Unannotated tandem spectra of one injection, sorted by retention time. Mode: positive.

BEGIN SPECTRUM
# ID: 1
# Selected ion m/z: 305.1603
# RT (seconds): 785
mz;norm. int.
305.1574;999
288.1140;100
269.8700;82
222.9562;78
287.2566;73
216.8678;65
303.2316;65
290.1478;54
214.2672;45
END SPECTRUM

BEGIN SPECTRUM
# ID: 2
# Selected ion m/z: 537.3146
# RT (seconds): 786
mz;norm. int.
537.3088;999
282.2780;118
336.9261;111
284.3329;88
534.3710;81
150.1324;60
530.9711;60
277.1603;59
534.8440;59
533.8559;58
226.9620;56
535.3458;55
317.8837;54
265.9611;50
459.3126;50
231.1971;49
236.9242;48
521.5389;47
210.1101;46
281.2940;45
453.2759;45
534.8854;44
181.1231;41
495.3296;38
254.2909;36
277.0808;35
200.9535;34
466.2267;33
END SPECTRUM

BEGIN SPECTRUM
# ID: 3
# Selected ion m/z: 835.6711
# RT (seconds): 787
mz;norm. int.
835.6647;999
652.5979;408
653.6036;321
146.9823;283
184.0755;209
216.9236;167
832.7103;159
776.5928;157
833.6929;157
651.5903;156
226.9528;129
650.5847;127
258.9072;116
612.6146;115
654.6083;103
137.1319;96
343.0229;96
297.9080;93
113.1422;92
270.9692;85
658.6078;85
122.1024;82
298.8775;81
613.5980;81
776.5140;79
158.9617;78
224.9488;78
148.9861;76
END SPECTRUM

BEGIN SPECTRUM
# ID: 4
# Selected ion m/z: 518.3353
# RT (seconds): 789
mz;norm. int.
477.3438;999
515.3427;812
226.9442;664
488.3255;638
362.9201;567
469.3607;400
158.9606;393
448.8593;393
269.8441;361
515.5347;361
233.0925;348
135.0009;329
475.3159;329
289.2505;322
379.9256;316
491.8017;316
516.3212;309
188.1104;297
244.9793;297
478.3408;297
184.8952;290
143.0155;284
215.1277;284
430.9095;284
479.3525;284
448.9605;271
516.3586;271
243.9793;264
END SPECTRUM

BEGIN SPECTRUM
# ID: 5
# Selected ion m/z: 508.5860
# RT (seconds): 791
mz;norm. int.
508.5793;999
441.3284;127
167.1878;122
243.9353;112
468.3523;112
226.9535;110
468.9770;108
154.9674;104
371.9266;95
451.3166;93
254.2834;91
506.5681;89
359.3084;85
467.1256;80
299.3112;78
469.3564;78
375.0304;74
455.3081;72
505.3415;68
302.2312;63
439.8732;63
381.3234;59
500.5347;59
244.9746;57
451.3462;57
505.4041;55
494.3516;53
404.7492;51
END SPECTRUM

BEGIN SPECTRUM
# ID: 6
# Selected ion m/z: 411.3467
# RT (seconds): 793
mz;norm. int.
411.3432;999
184.0733;200
399.8549;156
144.0716;139
121.1037;133
224.2000;133
166.0626;125
297.0085;125
298.3441;123
216.9205;117
191.0092;108
296.8850;104
409.2455;96
186.0686;94
145.0983;90
409.3341;87
389.2136;81
137.0037;75
363.8833;75
265.2733;73
318.0042;56
357.8344;50
END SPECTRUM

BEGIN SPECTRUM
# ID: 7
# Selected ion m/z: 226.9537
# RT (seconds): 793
mz;norm. int.
116.9760;999
114.9571;788
145.9505;743
97.0991;710
181.1605;621
153.0605;599
200.9716;577
107.0863;544
212.1284;477
163.9661;444
126.9681;433
208.1702;422
143.9618;388
END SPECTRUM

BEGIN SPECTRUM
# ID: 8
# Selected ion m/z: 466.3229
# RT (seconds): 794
mz;norm. int.
466.3183;999
243.9431;220
226.9459;130
463.3417;126
464.3835;119
109.1016;115
427.2628;104
315.2314;97
398.9122;94
428.9923;92
391.3130;90
236.1344;85
239.2428;81
300.8588;81
388.1934;81
401.8112;77
464.3290;77
302.8262;72
259.9166;70
135.0007;68
270.9827;61
463.2532;58
357.1496;56
311.8343;49
461.3448;49
244.0749;47
453.3180;45
END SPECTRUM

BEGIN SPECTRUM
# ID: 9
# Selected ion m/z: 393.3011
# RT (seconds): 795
mz;norm. int.
393.2975;999
149.0223;347
391.3138;114
150.0286;94
264.2630;38
335.2530;37
167.0330;37
281.1805;35
391.2055;35
151.0297;34
171.0205;33
150.8911;30
338.3428;30
148.0789;29
241.0931;28
169.0352;28
253.1560;28
200.9548;25
202.0368;24
354.9641;23
279.1684;22
390.3688;22
223.2267;17
END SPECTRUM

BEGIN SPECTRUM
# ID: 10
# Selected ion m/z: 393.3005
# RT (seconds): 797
mz;norm. int.
393.2970;999
149.0242;427
391.2777;63
125.0936;61
150.0171;60
197.9838;57
184.0192;56
121.0293;54
167.0331;50
174.0213;48
131.0846;47
351.2617;45
228.1929;44
264.2677;42
338.3483;42
388.2523;42
374.2019;41
135.0054;40
184.0678;40
185.0818;39
303.2351;36
322.9744;36
195.9421;33
280.1536;30
309.2532;28
139.0449;26
346.9854;25
389.2686;25
END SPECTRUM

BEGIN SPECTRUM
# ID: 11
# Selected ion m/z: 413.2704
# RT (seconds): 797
mz;norm. int.
413.2661;999
411.3456;106
188.9108;38
301.1479;38
394.3188;38
135.1025;37
141.9819;37
171.0048;36
236.9762;36
151.1290;35
313.1889;35
343.2586;34
150.1275;31
183.1213;30
216.9235;30
302.1340;30
338.2367;27
184.0678;26
385.4731;25
321.3205;23
338.3434;23
408.7626;20
188.0147;19
END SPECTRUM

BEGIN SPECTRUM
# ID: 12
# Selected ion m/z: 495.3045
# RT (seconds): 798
mz;norm. int.
495.2995;999
360.3221;235
361.3253;151
226.9511;121
158.9609;76
492.3680;63
493.3185;55
228.8789;53
244.0564;52
452.3526;51
131.0846;49
136.0062;44
205.1918;44
393.2998;44
450.3358;44
364.9661;43
459.8201;41
434.2559;39
362.9311;38
289.1283;37
268.3030;36
277.8001;36
357.1384;36
171.8465;35
315.1926;35
493.4444;35
493.7185;35
492.3309;32
END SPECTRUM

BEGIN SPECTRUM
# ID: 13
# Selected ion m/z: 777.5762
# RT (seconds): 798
mz;norm. int.
777.5694;999
774.6273;83
773.6277;76
775.6417;59
360.3235;30
518.3939;29
184.0746;29
248.0961;22
127.1184;22
196.0925;22
95.0858;21
394.2634;20
242.0830;20
216.9209;19
265.9643;19
441.3265;18
442.2970;18
135.0033;18
642.8796;18
181.0963;17
283.9840;17
775.5438;17
505.8556;17
95.0994;17
294.9371;17
612.7281;17
736.6899;16
397.2645;16
END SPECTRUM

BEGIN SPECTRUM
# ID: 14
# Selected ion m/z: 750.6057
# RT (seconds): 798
mz;norm. int.
413.2653;999
414.2645;478
135.0043;199
301.1390;170
746.5924;154
748.5063;140
289.9105;125
747.4731;125
133.1043;123
256.9541;121
410.3253;121
625.8777;119
730.3566;119
184.0747;117
339.2990;117
390.2509;117
200.9532;115
713.4544;113
111.1169;105
511.3537;103
747.5617;103
217.1097;101
522.8986;101
303.0514;98
462.8808;96
684.0379;96
709.3671;96
306.8883;94
END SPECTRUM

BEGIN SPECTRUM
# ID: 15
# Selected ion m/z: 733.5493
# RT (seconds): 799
mz;norm. int.
733.5418;999
184.0731;42
393.2904;36
226.9533;35
702.6454;27
270.9745;23
591.5607;22
394.3120;21
448.9470;21
517.9223;20
215.9366;19
399.2221;19
730.9532;19
234.8912;19
200.9518;18
730.5658;18
731.3676;18
150.1249;18
592.5825;18
620.4615;18
113.1293;17
190.9183;17
324.8940;17
731.4213;17
134.9983;17
575.2676;17
366.1911;17
464.8974;17
END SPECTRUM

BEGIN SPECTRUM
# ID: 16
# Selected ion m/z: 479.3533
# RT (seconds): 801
mz;norm. int.
479.3479;999
394.2592;144
143.0581;133
395.2675;127
135.0052;125
466.3250;125
320.8688;121
458.2336;121
140.9758;119
172.9046;116
343.2546;116
200.9603;110
171.0437;108
297.9007;108
476.4149;108
217.0787;104
441.1338;104
199.0323;102
441.2801;102
191.9261;97
195.0904;97
226.9489;97
394.3382;97
476.3238;97
286.9933;93
413.2610;91
439.3549;91
216.9203;89
END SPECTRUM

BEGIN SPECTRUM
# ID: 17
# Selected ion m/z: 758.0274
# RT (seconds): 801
mz;norm. int.
226.9478;999
755.5657;511
758.0170;487
689.5179;470
216.9225;357
158.9681;278
711.5233;257
756.5131;244
424.9785;220
265.9688;203
271.0022;192
150.1247;185
522.6069;185
690.5487;185
183.0592;182
688.6099;182
410.8694;175
621.8405;175
687.5919;175
691.4433;175
687.3987;172
711.3821;172
420.8825;168
486.9492;168
184.0762;165
631.8557;165
336.9326;161
443.3436;161
END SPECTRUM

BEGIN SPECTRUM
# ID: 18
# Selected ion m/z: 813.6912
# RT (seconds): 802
mz;norm. int.
184.0723;999
813.6855;272
185.0747;56
226.9546;51
150.1273;44
216.9195;39
124.9975;37
810.6056;35
811.6504;34
477.3305;28
479.3477;27
327.9289;25
677.8525;25
158.9616;25
540.8482;24
745.5992;24
811.5825;23
151.1240;23
749.5311;23
200.9491;22
810.5591;22
265.2766;21
795.5991;21
242.9341;20
END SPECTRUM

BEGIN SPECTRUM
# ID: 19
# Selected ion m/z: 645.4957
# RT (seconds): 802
mz;norm. int.
645.4903;999
643.4047;91
361.1966;65
150.1259;63
135.1024;53
134.9961;52
334.8740;51
218.9153;48
630.5060;48
310.8862;48
325.2099;48
264.2694;45
359.2190;45
216.9351;44
265.2653;44
270.9728;43
287.9619;42
344.8754;42
612.5901;42
337.9435;42
491.9114;42
506.8990;41
283.2064;40
224.8829;39
629.6119;39
285.9290;38
442.8662;38
507.8807;38
END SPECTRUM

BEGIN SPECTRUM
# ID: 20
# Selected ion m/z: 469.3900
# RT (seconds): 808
mz;norm. int.
469.3846;999
200.9507;142
266.0944;83
466.9795;75
336.9259;71
423.2047;70
227.9497;68
226.9546;64
201.0622;63
467.3236;62
431.3416;59
467.3728;57
389.0335;56
188.0286;55
333.8883;54
450.4365;51
315.0093;48
466.3475;48
431.2838;47
327.0901;42
393.3871;42
330.8080;41
430.2223;41
429.3063;40
216.9237;39
129.9911;37
266.2892;37
288.9662;37
END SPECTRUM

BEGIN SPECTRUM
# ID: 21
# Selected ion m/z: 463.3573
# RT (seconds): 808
mz;norm. int.
463.3568;999
461.3334;176
461.3806;170
158.9618;94
139.0779;83
243.9397;83
460.3697;82
226.9505;77
424.3354;77
403.3052;76
460.2262;76
460.3180;73
129.9865;72
244.0508;66
135.0055;65
419.2264;65
421.3080;62
270.9749;61
395.2445;60
397.0905;58
202.9914;55
200.9550;54
393.2963;51
126.9750;50
260.9544;48
136.0017;43
425.3404;40
450.9320;39
END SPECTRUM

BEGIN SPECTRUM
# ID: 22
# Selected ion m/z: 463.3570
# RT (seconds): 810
mz;norm. int.
461.3337;999
461.3692;664
200.9537;568
158.9695;472
445.3575;472
411.8140;431
326.9042;424
425.3384;397
296.9021;390
123.1225;376
226.9499;376
445.3112;376
309.9850;369
197.9753;363
229.0354;363
135.0032;356
367.3350;356
216.9263;342
376.9594;328
243.9367;308
270.9746;308
421.3146;308
386.3369;301
177.1648;294
397.9032;274
460.2870;267
260.9486;260
262.9414;260
END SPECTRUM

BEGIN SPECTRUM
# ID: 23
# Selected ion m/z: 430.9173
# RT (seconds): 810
mz;norm. int.
226.9515;999
158.9673;394
429.3712;379
230.1602;166
145.9722;147
394.3502;145
142.0673;132
147.1165;128
229.1920;128
135.0076;126
427.9624;126
149.0904;117
363.0674;117
133.0997;115
253.1971;111
362.9385;111
119.0819;109
187.1451;109
191.1769;109
428.3330;109
389.0015;102
387.1980;100
429.3200;85
223.1225;81
169.0999;79
412.3513;77
293.2203;72
389.2292;72
END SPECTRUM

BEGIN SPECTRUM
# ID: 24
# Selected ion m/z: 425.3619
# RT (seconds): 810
mz;norm. int.
425.3589;999
156.9805;87
135.0002;75
356.9314;68
219.9194;67
409.2132;66
270.9761;62
357.0401;59
306.9615;57
151.1289;54
407.3594;50
242.8762;46
423.3432;42
323.3392;30
END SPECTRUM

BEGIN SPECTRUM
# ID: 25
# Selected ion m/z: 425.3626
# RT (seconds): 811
mz;norm. int.
425.3572;999
150.1323;117
184.8881;117
135.0006;105
423.3393;103
423.7896;103
90.9780;89
246.1750;89
423.2326;80
422.3487;71
270.9826;66
192.9393;58
369.3551;58
367.1401;50
422.7864;41
END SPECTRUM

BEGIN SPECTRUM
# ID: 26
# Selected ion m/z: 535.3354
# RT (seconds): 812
mz;norm. int.
535.3300;999
216.9208;114
532.8809;91
150.1277;85
532.3665;85
493.3522;74
226.9532;71
364.8943;71
200.9522;67
282.2864;67
162.9079;65
396.9119;65
197.9672;62
158.9618;61
327.2269;60
129.9842;59
241.1212;59
256.1415;59
184.8898;53
471.7826;52
520.5717;50
265.9628;49
276.9320;49
533.3542;47
328.9283;46
399.2984;46
362.9239;43
433.8873;41
END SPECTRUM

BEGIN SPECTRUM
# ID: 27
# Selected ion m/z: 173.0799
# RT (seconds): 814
mz;norm. int.
173.0780;999
145.0892;120
135.1038;112
120.0787;82
130.9684;75
148.9739;70
118.0504;64
160.1003;54
END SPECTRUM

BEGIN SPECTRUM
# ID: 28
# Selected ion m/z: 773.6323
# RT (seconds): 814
mz;norm. int.
773.6254;999
579.5309;134
601.5083;132
771.5282;128
467.3611;124
430.9108;123
226.9495;119
498.8908;111
489.3532;108
362.9231;84
438.2964;80
324.9015;78
579.6105;78
769.6885;78
541.1310;76
302.9253;75
200.9474;73
628.5489;73
568.8375;72
150.1226;71
227.9585;70
714.4222;70
135.0031;68
158.9591;67
252.9692;65
352.8974;65
448.8040;65
317.1354;63
END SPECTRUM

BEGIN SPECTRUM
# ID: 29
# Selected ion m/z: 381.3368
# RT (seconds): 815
mz;norm. int.
381.3324;999
243.9411;108
226.9448;52
301.0899;47
342.2230;42
257.8479;40
150.1249;39
247.0093;39
177.0482;38
235.2512;34
379.3182;34
323.3282;30
339.1924;30
125.1291;30
366.3549;28
184.8867;27
315.0051;27
158.9640;26
379.2037;25
342.0536;24
347.3633;22
353.1700;20
378.7078;19
119.0688;18
343.2214;18
379.4246;17
END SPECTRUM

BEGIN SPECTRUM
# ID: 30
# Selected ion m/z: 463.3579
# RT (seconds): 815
mz;norm. int.
463.3524;999
461.3403;111
226.9457;46
107.9695;40
135.0011;39
227.9613;38
268.9453;38
285.1856;38
321.1989;38
418.4051;36
260.9474;35
270.9827;35
408.2594;35
447.3081;35
444.8030;34
461.0111;32
326.8951;31
418.1057;31
211.0311;30
243.9442;29
328.8916;29
394.8856;27
226.0482;26
158.9610;25
419.3192;25
200.9574;21
457.8800;21
END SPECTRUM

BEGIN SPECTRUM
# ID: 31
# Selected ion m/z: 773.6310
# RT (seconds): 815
mz;norm. int.
773.6224;999
226.9536;196
489.3576;193
155.1077;131
771.4906;128
135.0006;113
495.4001;113
195.1003;107
184.0730;101
771.5892;96
467.0430;90
633.5777;90
367.0370;88
303.2279;85
430.9151;85
570.4329;85
156.1114;82
579.5244;82
598.4370;78
771.7542;78
239.2362;76
636.5116;76
270.9694;75
461.8661;72
505.8776;71
707.5292;71
107.0821;69
219.1154;69
END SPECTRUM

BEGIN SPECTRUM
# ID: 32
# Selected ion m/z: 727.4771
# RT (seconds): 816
mz;norm. int.
685.4375;999
727.4738;623
686.4354;464
226.9517;423
135.0015;253
687.4442;198
354.3416;190
325.2133;172
709.1491;170
218.9177;167
320.8638;156
705.4706;151
429.9077;149
582.3730;146
657.8132;146
551.5223;143
672.6031;143
270.9801;141
361.9002;136
725.1375;133
216.9199;130
394.8877;130
566.9067;130
262.9480;128
407.9941;128
724.8374;128
592.8125;125
588.8333;123
END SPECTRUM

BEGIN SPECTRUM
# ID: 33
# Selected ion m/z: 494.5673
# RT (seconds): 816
mz;norm. int.
494.5615;999
226.9500;283
452.3594;233
270.9760;210
491.3798;210
313.1851;149
378.8860;139
451.3500;139
434.3716;137
380.2624;129
254.8844;119
317.9117;119
425.1425;119
492.3923;119
378.8240;109
381.8630;106
400.7903;99
492.3185;94
216.9203;89
453.3846;89
471.8076;83
490.5834;78
428.7531;73
465.2383;58
426.0757;56
END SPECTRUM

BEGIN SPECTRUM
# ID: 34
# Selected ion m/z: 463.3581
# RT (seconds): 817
mz;norm. int.
463.3530;999
461.3388;143
270.9793;99
425.3479;64
173.0879;63
184.8895;60
243.9412;58
326.9025;55
337.1649;55
137.1364;51
226.9553;50
129.9931;49
268.9585;48
340.8623;48
350.8141;47
346.3516;46
461.2464;46
423.3186;45
158.9649;43
200.9462;43
203.0620;41
260.9508;41
264.9363;41
405.2934;40
393.3865;39
217.1110;38
394.8878;38
447.3167;38
END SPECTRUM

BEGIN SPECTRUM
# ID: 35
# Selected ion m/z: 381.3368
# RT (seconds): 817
mz;norm. int.
381.3333;999
301.2109;102
365.3006;90
277.1866;88
161.1293;87
143.0915;85
269.1250;84
272.9781;84
315.0123;84
175.0335;79
107.9677;78
175.9536;76
129.9863;73
203.0025;73
243.9330;67
147.1165;65
311.1564;65
216.9234;62
226.9499;61
374.2171;59
323.2103;58
341.3217;58
357.1909;56
379.3279;56
297.2828;52
244.9805;50
334.0987;46
END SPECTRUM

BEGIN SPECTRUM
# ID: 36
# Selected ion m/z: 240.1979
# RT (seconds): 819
mz;norm. int.
240.1946;999
125.0936;141
121.1015;56
137.1354;56
128.1099;55
111.1211;53
181.1606;52
139.1129;52
163.1491;52
182.1611;52
173.0853;46
222.1871;46
151.1118;41
162.9763;40
180.1682;37
175.0020;36
153.1024;32
END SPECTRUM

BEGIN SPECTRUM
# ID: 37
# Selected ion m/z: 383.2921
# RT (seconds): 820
mz;norm. int.
383.2896;999
381.3191;122
168.9888;97
135.0031;88
186.1366;79
93.0706;76
187.1453;74
366.1421;71
121.0994;68
329.1412;68
175.1021;63
367.2931;60
203.1360;46
322.3168;42
END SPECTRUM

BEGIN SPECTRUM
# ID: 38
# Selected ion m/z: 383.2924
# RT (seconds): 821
mz;norm. int.
383.2879;999
300.2036;144
381.3351;144
107.0905;134
198.9989;134
247.0191;132
107.9697;111
245.1303;104
381.2846;102
296.3334;100
157.0954;93
353.2790;93
288.1311;90
322.2346;86
258.0721;79
252.8776;65
266.9520;65
381.1872;56
END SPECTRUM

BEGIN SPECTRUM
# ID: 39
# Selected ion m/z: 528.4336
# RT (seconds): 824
mz;norm. int.
528.4345;999
525.6102;561
226.9438;388
526.3982;310
191.0642;239
264.1725;227
325.9211;227
358.8329;227
185.1332;219
200.9435;215
464.3807;215
525.3362;206
269.9616;202
400.8466;202
274.9677;198
336.9240;198
520.5394;198
526.3174;194
254.9832;186
227.9555;182
461.3375;182
323.2534;173
489.3284;169
523.5815;169
239.9604;165
463.3480;161
190.9157;157
489.3944;157
END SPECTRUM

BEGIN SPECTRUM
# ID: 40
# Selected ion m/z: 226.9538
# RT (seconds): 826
mz;norm. int.
225.1359;999
158.9586;705
121.1017;694
208.1715;658
161.0210;600
184.2085;600
200.9748;600
124.1185;540
185.1064;529
210.1075;517
184.9818;376
END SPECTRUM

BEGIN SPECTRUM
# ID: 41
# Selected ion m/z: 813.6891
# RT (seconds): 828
mz;norm. int.
184.0724;999
813.6828;665
150.1244;425
270.9770;202
200.9537;194
226.9521;188
745.5927;165
352.9012;152
314.9525;142
673.6368;138
189.0477;134
158.9650;131
157.1253;129
257.0723;123
295.8608;123
608.8576;119
124.9935;115
235.1264;115
217.1024;111
218.1064;111
330.2433;111
810.6111;111
612.9748;108
262.9481;106
340.2309;104
385.8876;104
716.8609;104
210.1910;102
END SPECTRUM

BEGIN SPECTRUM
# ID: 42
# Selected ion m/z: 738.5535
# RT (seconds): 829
mz;norm. int.
738.5445;999
226.9505;211
735.5204;189
158.9644;162
670.6285;115
245.1147;114
469.9291;112
500.8282;107
134.9823;105
617.5508;105
433.9368;104
736.5021;102
265.9676;95
674.6235;95
270.9748;94
388.8644;92
200.9351;89
252.9724;89
579.5197;89
672.6386;89
244.9869;87
593.8070;87
198.9792;85
498.3195;84
309.9782;82
600.8306;82
632.3118;82
720.5475;82
END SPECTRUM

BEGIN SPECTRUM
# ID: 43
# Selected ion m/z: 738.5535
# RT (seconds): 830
mz;norm. int.
738.5500;999
532.9015;64
672.6331;63
735.5173;60
736.5111;57
396.9238;47
120.0461;46
582.8257;46
652.9204;46
158.9604;43
175.0390;43
287.1962;43
164.0045;41
244.9902;40
252.8713;40
430.9077;40
226.9470;39
682.2025;39
534.8972;38
281.9689;37
671.6138;37
362.8443;37
200.9520;36
273.1858;35
432.9054;35
705.7785;35
722.5367;35
464.3468;35
END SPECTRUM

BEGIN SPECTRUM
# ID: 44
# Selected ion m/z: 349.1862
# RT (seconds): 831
mz;norm. int.
349.1830;999
216.9275;158
319.1413;94
132.9874;90
347.1576;85
237.1113;82
315.2424;82
129.9865;78
158.9593;70
347.2156;70
265.9483;45
END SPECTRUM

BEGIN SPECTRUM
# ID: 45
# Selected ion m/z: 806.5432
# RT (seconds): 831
mz;norm. int.
738.5469;999
739.5580;512
200.9481;231
803.6492;229
135.0008;227
226.9495;211
740.5675;198
158.9677;195
803.6353;168
341.2009;155
111.1170;150
787.0457;146
289.2028;144
803.5461;144
273.1891;141
184.0653;135
600.8851;135
365.1356;128
248.8838;126
456.3236;126
244.9815;119
280.9338;119
311.9331;119
368.8816;119
488.8799;117
506.9090;117
633.9095;117
731.5701;117
END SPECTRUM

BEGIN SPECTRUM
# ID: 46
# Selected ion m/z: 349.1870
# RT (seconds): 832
mz;norm. int.
349.1827;999
265.9614;109
164.1422;106
284.9981;102
219.0894;91
311.1323;91
307.2305;83
309.1556;80
END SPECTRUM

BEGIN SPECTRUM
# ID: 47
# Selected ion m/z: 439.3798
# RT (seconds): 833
mz;norm. int.
439.3755;999
437.3421;102
421.3498;44
300.9973;35
404.3329;34
184.8871;33
216.9296;32
132.0961;31
150.1277;30
308.2359;30
320.1803;30
218.9215;29
398.3701;29
304.9811;27
373.1443;27
243.9416;26
422.1899;26
63.9175;25
174.1449;25
298.2552;24
199.0018;24
270.9802;24
421.3847;22
437.2350;20
345.3565;19
432.9551;19
314.2538;18
355.9438;17
END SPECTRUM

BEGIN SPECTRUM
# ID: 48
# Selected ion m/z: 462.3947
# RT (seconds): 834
mz;norm. int.
462.3911;999
226.9514;282
135.0055;175
255.9345;143
276.8922;137
120.9900;130
460.7856;128
158.9668;117
456.2981;117
214.0927;115
260.9254;113
280.1405;113
200.9550;111
309.9819;106
257.0820;104
395.3196;104
460.3369;102
460.3487;97
405.3701;95
174.0793;93
281.1507;93
460.2122;93
460.4140;93
266.1301;89
270.9798;89
459.4067;87
256.9544;85
324.0701;85
END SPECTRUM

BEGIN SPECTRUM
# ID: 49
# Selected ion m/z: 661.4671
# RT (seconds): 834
mz;norm. int.
661.4663;999
150.1275;568
489.3540;312
659.4132;225
659.5992;208
658.5908;196
129.9865;194
270.9798;185
132.9874;159
158.9723;151
278.9160;151
150.1569;140
264.2827;137
490.3592;135
135.0004;133
396.9397;130
467.3772;130
633.9046;123
257.1873;121
381.9532;121
217.9449;118
400.3251;118
422.8813;118
517.4025;118
295.2109;116
320.8751;116
214.9613;114
325.2140;114
END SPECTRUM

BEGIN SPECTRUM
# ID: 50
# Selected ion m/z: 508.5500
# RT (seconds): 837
mz;norm. int.
508.5465;999
256.2646;329
284.2948;283
226.9467;192
257.2676;114
285.2197;108
333.1321;105
184.8843;103
107.9655;96
270.9864;96
287.9655;96
354.9006;94
134.0175;91
129.9887;89
135.0031;89
243.9446;89
254.8721;89
466.4074;89
342.2235;87
285.9260;85
465.3524;85
468.3478;84
506.5769;84
285.2937;82
233.9165;78
270.3085;76
252.9061;75
421.2579;75
END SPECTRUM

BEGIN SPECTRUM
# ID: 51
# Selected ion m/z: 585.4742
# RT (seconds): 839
mz;norm. int.
585.4691;999
150.1279;244
226.9493;221
447.9029;210
430.9182;162
244.9747;155
311.9330;151
582.8980;128
211.0403;125
173.0777;119
518.8206;119
294.9475;115
379.2782;111
242.8426;106
243.9417;106
257.1810;106
158.9626;104
248.9875;104
265.9614;104
394.3233;104
200.9516;102
582.4609;100
176.0622;98
362.9286;96
420.8784;94
464.8703;94
583.4656;93
529.4503;89
END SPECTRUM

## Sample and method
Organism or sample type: Actinomyces naeslundii
MS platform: maXis
Sample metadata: material: bacterial culture extract; medium: SHI medium; time: 5 h
Dataset: Actinomyces naeslundi oral isolate
